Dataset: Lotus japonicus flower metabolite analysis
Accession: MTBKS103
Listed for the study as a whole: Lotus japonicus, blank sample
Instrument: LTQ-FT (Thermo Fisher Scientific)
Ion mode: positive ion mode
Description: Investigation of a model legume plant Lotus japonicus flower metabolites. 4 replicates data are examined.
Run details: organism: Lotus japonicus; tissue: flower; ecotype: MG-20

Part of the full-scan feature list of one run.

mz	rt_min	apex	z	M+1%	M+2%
563.178	40.75	4.2e4	1	28	-
391.285	40.75	1.3e4	-	-	-
1174.516	40.75	1.0e4	-	-	-
250.209	40.78	1.8e4	-	-	-
578.124	40.79	8.0e3	-	-	-
665.284	40.80	4.2e4	1	39	-
463.125	40.81	2.6e4	-	-	-
577.121	40.81	2.4e4	-	-	-
277.140	40.82	6.5e3	-	-	-
1188.528	40.86	7.7e3	-	-	-
578.124	40.88	7.8e3	-	-	-
1189.539	40.89	6.7e3	-	-	-
760.327	40.92	2.0e4	-	-	-
328.233	40.93	5.9e4	-	-	-
436.343	40.93	9.0e3	-	-	-
854.373	40.93	7.7e3	-	-	-
322.296	40.96	8.0e3	-	-	-
280.248	40.96	6.1e3	-	-	-
797.333	40.96	6.0e3	-	-	-
207.160	40.97	6.0e4	-	-	-
476.250	40.98	1.2e4	-	-	-
450.102	40.98	7.8e3	-	-	-
260.113	40.98	6.8e3	-	-	-
435.093	41.00	6.0e3	-	-	-
582.350	41.01	1.3e4	-	-	-
239.149	41.01	5.3e3	-	-	-
667.300	41.03	4.3e4	1	36	-
391.285	41.03	1.3e4	-	-	-
249.206	41.05	6.6e4	-	-	-
451.114	41.05	1.9e4	-	-	-
920.199	41.06	1.7e4	-	-	-
919.195	41.08	3.9e4	-	-	-
494.167	41.08	1.9e4	-	-	-
446.239	41.08	1.4e4	-	-	-
317.066	41.08	8.6e3	-	-	-
343.176	41.10	2.4e4	-	-	-
472.094	41.10	1.5e4	-	-	-
436.343	41.10	7.8e3	-	-	-
828.296	41.11	1.8e4	-	-	-
572.251	41.11	1.2e4	-	-	-
536.235	41.12	5.0e4	-	-	-
250.210	41.12	5.5e3	-	-	-
471.091	41.13	6.5e4	-	-	-
519.209	41.13	1.2e4	-	-	-
285.212	41.14	4.1e4	-	-	-
260.113	41.15	5.9e3	-	-	-
285.058	41.16	4.8e4	-	-	-
625.179	41.16	3.7e4	1	30	-
1108.494	41.16	6.1e3	-	-	-
360.203	41.17	1.5e4	-	-	-
642.185	41.19	1.0e4	-	-	-
665.284	41.20	1.7e4	-	-	-
647.159	41.22	2.3e4	-	-	-
612.194	41.22	5.5e4	1	31	-
506.297	41.22	1.2e4	-	-	-
660.254	41.22	5.7e3	-	-	-
787.212	41.24	5.7e4	1	42	-
595.168	41.24	1.7e4	-	-	-
617.149	41.25	8.8e3	-	-	-
239.149	41.25	5.5e3	-	-	-
277.140	41.26	7.8e3	-	-	-
388.255	41.30	1.6e4	-	-	-
250.210	41.32	2.0e4	-	-	-
658.233	41.33	1.0e4	-	-	-
635.199	41.33	1.4e4	-	-	-
657.181	41.35	1.6e4	-	-	-
329.236	41.35	7.5e3	-	-	-
239.149	41.35	7.2e3	-	-	-
280.248	41.35	6.5e3	-	-	-
916.406	41.37	1.1e4	-	-	-
1122.508	41.40	8.4e3	-	-	-
296.273	41.41	1.1e4	-	-	-
667.300	41.41	4.8e4	1	36	-
553.287	41.41	2.9e4	-	-	-
854.373	41.41	6.1e3	-	-	-
575.269	41.42	1.4e4	1	59	-
436.343	41.42	1.1e4	-	-	-
732.368	41.42	7.8e3	-	-	-
689.282	41.45	9.1e3	-	-	-
598.345	41.45	7.2e3	-	-	-
630.372	41.47	9.9e3	-	-	-
467.286	41.47	8.8e3	-	-	-
484.313	41.48	2.3e4	-	-	-
541.216	41.48	2.2e4	-	-	-
1389.538	41.48	1.1e4	-	-	-
329.237	41.48	5.2e3	-	-	-
665.285	41.49	1.0e4	-	-	-
260.113	41.49	5.5e3	-	-	-
466.107	41.49	4.8e3	-	-	-
1406.561	41.51	1.1e4	-	-	-
998.396	41.51	8.9e3	-	-	-
1174.512	41.52	7.7e3	-	-	-
994.449	41.52	6.7e3	-	-	-
306.264	41.53	4.6e3	-	-	-
344.227	41.54	4.0e4	-	-	-
372.260	41.54	2.2e4	-	-	-
700.284	41.54	2.6e4	1	35	-
378.176	41.54	1.1e4	-	-	-
322.296	41.54	8.8e3	-	-	-
610.189	41.54	5.5e3	-	-	-
482.167	41.58	1.0e4	-	-	-
249.206	41.61	6.2e4	-	-	-
634.188	41.61	1.2e4	-	-	-
277.139	41.62	1.2e4	-	-	-
449.109	41.62	3.1e4	1	32	-
494.333	41.64	2.7e4	-	-	-
994.449	41.64	6.8e3	-	-	-
492.208	41.64	6.4e3	-	-	-
516.313	41.65	2.3e4	-	-	-
612.205	41.65	3.3e4	-	-	-
980.423	41.68	4.3e4	1	51	18
624.230	41.68	3.1e4	1	29	-
239.149	41.68	4.9e3	-	-	-
963.396	41.69	1.2e4	-	-	-
608.293	41.69	1.0e4	-	-	-
436.343	41.71	7.8e3	-	-	-
260.113	41.71	7.4e3	-	-	-
224.186	41.72	3.5e4	-	-	-
570.313	41.73	2.6e4	-	-	-
294.259	41.73	2.1e4	-	-	-
277.140	41.76	6.1e3	-	-	-
252.213	41.80	1.6e4	-	-	-
850.315	41.80	9.3e3	-	-	-
1006.359	41.81	1.4e4	-	-	-
441.247	41.81	8.0e3	-	-	-
718.388	41.82	6.4e4	1	38	-
378.249	41.82	1.9e4	-	-	-
701.361	41.82	1.6e4	-	-	-
723.344	41.83	1.6e4	-	-	-
425.093	41.84	7.7e3	-	-	-
256.177	41.85	4.2e4	-	-	-
698.325	41.86	5.5e4	1	36	-
820.383	41.86	2.8e4	1	44	-
703.282	41.87	1.4e4	-	-	-
768.331	41.88	3.2e4	-	-	-
803.357	41.88	1.3e4	-	-	-
229.141	41.90	1.5e4	-	-	-
280.248	41.93	1.9e4	-	-	-
250.210	41.94	1.1e4	-	-	-
520.275	41.99	1.1e4	-	-	-
980.432	41.99	9.5e3	-	-	-
421.104	42.00	1.8e4	-	-	-
453.307	42.02	2.5e4	-	-	-
434.275	42.02	1.4e4	-	-	-
859.173	42.03	6.3e4	1	43	-
464.156	42.03	1.8e4	-	-	-
250.210	42.03	8.4e3	-	-	-
921.143	42.04	1.1e4	-	-	-
287.055	42.04	9.6e3	-	-	-
420.092	42.05	1.8e4	-	-	-
270.052	42.05	1.1e4	-	-	-
718.389	42.07	5.4e4	1	34	-
861.182	42.07	7.6e3	-	-	-
441.080	42.08	5.8e4	1	28	-
1267.641	42.08	1.7e4	-	-	-
980.435	42.09	1.0e4	-	-	-
701.362	42.09	2.5e4	-	-	-
224.186	42.10	6.4e4	-	-	-
1268.641	42.12	1.2e4	-	-	-
208.163	42.13	4.4e3	-	-	-
1014.472	42.14	7.2e3	-	-	-
225.190	42.16	4.5e4	-	-	-
229.141	42.16	2.8e4	-	-	-
880.326	42.18	8.4e3	-	-	-
260.113	42.18	5.9e3	-	-	-
770.347	42.22	4.8e4	1	39	-
463.124	42.22	1.1e4	-	-	-
391.285	42.23	1.4e4	-	-	-
753.321	42.23	9.7e3	-	-	-
479.119	42.25	9.8e3	-	-	-
582.277	42.27	3.2e4	1	27	-
277.140	42.27	6.5e3	-	-	-
628.320	42.28	3.0e4	1	30	-
518.261	42.28	1.3e4	-	-	-
630.371	42.28	1.1e4	-	-	-
1121.579	42.30	1.1e4	-	-	-
229.141	42.32	4.3e3	-	-	-
256.174	42.33	4.6e4	-	-	-
436.343	42.34	7.2e3	-	-	-
652.226	42.35	2.9e4	1	30	-
570.314	42.35	2.6e4	-	-	-
465.104	42.35	2.3e4	1	49	-
1269.622	42.35	1.5e4	-	-	-
530.261	42.35	1.3e4	-	-	-
513.235	42.35	9.4e3	-	-	-
595.168	42.36	4.0e3	-	-	-
1270.626	42.42	1.1e4	-	-	-
442.250	42.44	4.9e4	-	-	-
401.254	42.46	6.0e4	1	22	-
859.507	42.46	3.1e4	1	43	-
221.190	42.46	9.2e3	-	-	-
503.216	42.47	3.7e4	-	-	-
464.323	42.47	6.6e4	1	24	-
854.552	42.47	3.0e4	1	53	-
285.210	42.50	8.0e3	-	-	-
1012.452	42.50	7.8e3	-	-	-
667.276	42.54	6.6e4	-	-	-
886.366	42.54	2.3e4	-	-	-
225.189	42.54	4.4e3	-	-	-
887.370	42.57	1.1e4	-	-	-
436.343	42.57	1.0e4	-	-	-
520.277	42.60	1.2e4	-	-	-
224.186	42.61	3.9e4	-	-	-
680.316	42.62	6.2e3	-	-	-
252.213	42.64	6.5e3	-	-	-
260.113	42.64	4.7e3	-	-	-
239.148	42.65	1.5e4	-	-	-
306.264	42.66	4.9e3	-	-	-
980.432	42.68	1.0e4	-	-	-
994.449	42.69	4.3e3	-	-	-
518.261	42.70	8.6e3	-	-	-
679.300	42.70	7.2e3	-	-	-
502.266	42.73	3.8e4	-	-	-
285.210	42.73	7.6e3	-	-	-
668.351	42.75	2.5e4	-	-	-
479.190	42.76	1.8e4	-	-	-
503.270	42.76	1.2e4	-	-	-
329.235	42.76	7.1e3	-	-	-
260.111	42.79	1.8e4	-	-	-
457.208	42.80	3.6e4	1	28	-
894.379	42.80	1.1e4	-	-	-
224.186	42.83	4.0e4	-	-	-
277.140	42.83	4.9e3	-	-	-
447.092	42.86	3.1e4	-	-	-
252.213	42.87	7.6e3	-	-	-
522.292	42.90	2.6e4	-	-	-
981.429	42.91	1.1e4	-	-	-
716.373	42.92	2.4e4	-	-	-
994.447	42.92	7.7e3	-	-	-
256.174	42.96	5.7e4	-	-	-
688.245	42.96	9.0e3	-	-	-
322.296	42.98	8.2e3	-	-	-
250.209	42.99	2.1e4	-	-	-
285.210	43.00	1.9e4	-	-	-
329.237	43.00	7.0e3	-	-	-
400.161	43.00	6.0e3	-	-	-
732.332	43.01	1.4e4	-	-	-
450.112	43.01	1.4e4	-	-	-
277.139	43.01	5.4e3	-	-	-
449.109	43.04	5.7e4	-	-	-
1012.459	43.06	2.4e4	-	-	-
685.836	43.06	1.6e4	-	-	-
804.311	43.06	1.1e4	-	-	-
1370.673	43.06	1.1e4	-	-	-
980.433	43.06	9.8e3	-	-	-
994.450	43.07	1.0e4	-	-	-
1030.469	43.07	9.0e3	-	-	-
1375.627	43.08	1.2e4	-	-	-
572.330	43.08	1.6e4	-	-	-
585.290	43.08	1.3e4	-	-	-
580.335	43.10	1.7e4	-	-	-
1044.481	43.11	7.9e3	-	-	-
260.113	43.12	1.3e4	-	-	-
322.296	43.14	7.4e3	-	-	-
388.255	43.15	1.3e4	-	-	-
714.227	43.15	2.0e4	-	-	-
481.206	43.15	1.7e4	-	-	-
760.400	43.15	1.7e4	-	-	-
812.301	43.15	1.3e4	-	-	-
325.119	43.15	1.2e4	-	-	-
476.239	43.15	1.1e4	-	-	-
520.276	43.15	6.6e3	-	-	-
280.248	43.16	7.3e3	-	-	-
716.374	43.17	6.3e3	-	-	-
1027.479	43.20	1.2e4	-	-	-
1267.604	43.23	4.5e4	1	63	30
508.313	43.23	3.7e4	1	29	-
1026.475	43.25	2.4e4	-	-	-
1013.461	43.26	1.4e4	-	-	-
260.113	43.26	8.3e3	-	-	-
577.157	43.27	1.3e4	-	-	-
300.203	43.28	6.2e4	-	-	-
1002.407	43.28	4.0e4	-	-	-
441.247	43.29	2.7e4	-	-	-
577.089	43.30	1.2e4	-	-	-
928.421	43.30	1.1e4	-	-	-
256.175	43.31	4.2e4	-	-	-
464.323	43.31	2.7e4	-	-	-
419.265	43.31	1.8e4	-	-	-
1008.258	43.32	1.0e4	-	-	-
515.117	43.32	6.1e4	1	22	-
809.345	43.32	2.0e4	-	-	-
510.150	43.34	6.6e4	-	-	-
787.364	43.34	4.3e4	-	-	-
494.139	43.34	2.4e4	-	-	-
1007.249	43.34	2.2e4	-	-	-
1003.413	43.35	2.1e4	-	-	-
538.194	43.35	2.8e4	-	-	-
977.238	43.36	2.6e4	1	48	-
307.071	43.36	9.9e3	-	-	-
480.140	43.37	5.2e4	-	-	-
224.186	43.37	3.8e4	-	-	-
955.256	43.37	2.0e4	-	-	-
207.159	43.39	2.1e4	-	-	-
508.183	43.39	1.9e4	-	-	-
1013.467	43.40	1.2e4	-	-	-
249.206	43.40	6.6e4	-	-	-
466.238	43.40	1.5e4	-	-	-
974.393	43.41	2.5e4	-	-	-
925.243	43.41	2.1e4	-	-	-
944.382	43.42	4.1e4	-	-	-
465.234	43.44	4.9e4	-	-	-
510.292	43.44	1.8e4	-	-	-
547.077	43.44	8.1e3	-	-	-
487.216	43.45	3.8e4	1	35	-
945.384	43.45	1.8e4	-	-	-
1121.582	43.46	2.9e4	1	68	-
1270.657	43.46	1.6e4	-	-	-
946.492	43.46	9.1e3	-	-	-
948.232	43.46	7.9e3	-	-	-
436.344	43.46	5.8e3	-	-	-
1044.490	43.48	1.4e4	-	-	-
447.223	43.50	2.6e4	-	-	-
1239.610	43.50	1.9e4	1	72	-
322.296	43.50	1.0e4	-	-	-
252.214	43.55	6.1e3	-	-	-
447.092	43.56	7.8e3	-	-	-
580.334	43.57	2.2e4	-	-	-
465.104	43.57	9.2e3	-	-	-
250.210	43.58	2.1e4	-	-	-
680.302	43.58	1.4e4	-	-	-
560.235	43.59	4.4e4	-	-	-
679.300	43.61	3.9e4	-	-	-
466.302	43.61	7.1e3	-	-	-
561.239	43.62	1.3e4	-	-	-
436.343	43.63	6.7e3	-	-	-
372.260	43.64	1.3e4	-	-	-
876.296	43.64	1.7e4	-	-	-
239.147	43.66	2.2e4	-	-	-
294.259	43.66	1.8e4	-	-	-
771.216	43.67	2.4e4	1	41	-
441.247	43.67	1.3e4	-	-	-
877.300	43.67	1.0e4	-	-	-
277.140	43.67	5.4e3	-	-	-
419.265	43.68	2.4e4	1	31	-
280.248	43.68	7.0e3	-	-	-
476.250	43.71	1.2e4	-	-	-
760.401	43.74	6.6e3	-	-	-
1030.468	43.75	7.0e3	-	-	-
449.109	43.76	4.4e4	-	-	-
388.255	43.76	1.0e4	-	-	-
368.192	43.77	3.8e4	-	-	-
268.132	43.77	7.0e3	-	-	-
450.112	43.79	9.5e3	-	-	-
804.389	43.79	9.3e3	-	-	-
1122.583	43.80	1.1e4	-	-	-
373.147	43.80	7.0e3	-	-	-
1239.610	43.81	1.8e4	1	66	-
644.351	43.81	9.4e3	-	-	-
508.313	43.81	4.7e3	-	-	-
804.310	43.83	1.0e4	-	-	-
1012.458	43.84	1.0e4	-	-	-
1121.580	43.84	9.4e3	-	-	-
285.210	43.86	1.6e4	-	-	-
716.373	43.88	1.2e4	-	-	-
436.343	43.88	6.9e3	-	-	-
596.171	43.89	1.1e4	-	-	-
1107.565	43.91	3.1e4	1	59	-
322.296	43.91	7.9e3	-	-	-
577.139	43.91	4.9e3	-	-	-
570.241	43.92	3.7e4	1	26	-
560.236	43.92	1.3e4	-	-	-
578.160	43.92	1.1e4	-	-	-
802.296	43.93	1.5e4	-	-	-
1128.400	43.97	1.1e4	-	-	-
502.266	43.97	8.1e3	-	-	-
329.237	43.97	5.2e3	-	-	-
434.108	43.98	1.9e4	-	-	-
287.055	43.99	2.9e4	-	-	-
520.277	44.00	1.4e4	-	-	-
441.247	44.00	1.0e4	-	-	-
665.285	44.01	5.3e4	-	-	-
436.292	44.01	2.9e4	-	-	-
558.094	44.02	1.2e4	-	-	-
252.214	44.02	7.2e3	-	-	-
297.574	44.03	1.4e4	-	-	-
455.096	44.05	3.5e4	-	-	-
887.206	44.05	3.2e4	1	47	-
666.288	44.05	1.8e4	-	-	-
530.261	44.06	2.5e4	-	-	-
865.224	44.06	2.1e4	-	-	-
1042.397	44.06	1.0e4	-	-	-
434.108	44.07	2.4e4	-	-	-
882.251	44.07	1.0e4	-	-	-
322.296	44.07	8.5e3	-	-	-
1098.395	44.07	6.7e3	-	-	-
465.103	44.07	5.5e3	-	-	-
437.145	44.08	1.6e4	-	-	-
558.094	44.08	1.0e4	-	-	-
478.174	44.08	9.5e3	-	-	-
531.264	44.10	7.4e3	-	-	-
256.176	44.16	5.8e4	-	-	-
680.315	44.16	4.1e4	-	-	-
595.318	44.16	9.8e3	-	-	-
252.213	44.16	6.1e3	-	-	-
280.248	44.16	6.1e3	-	-	-
285.211	44.17	1.0e4	-	-	-
1237.631	44.17	2.8e4	1	67	-
239.149	44.17	7.4e3	-	-	-
249.206	44.19	6.2e4	-	-	-
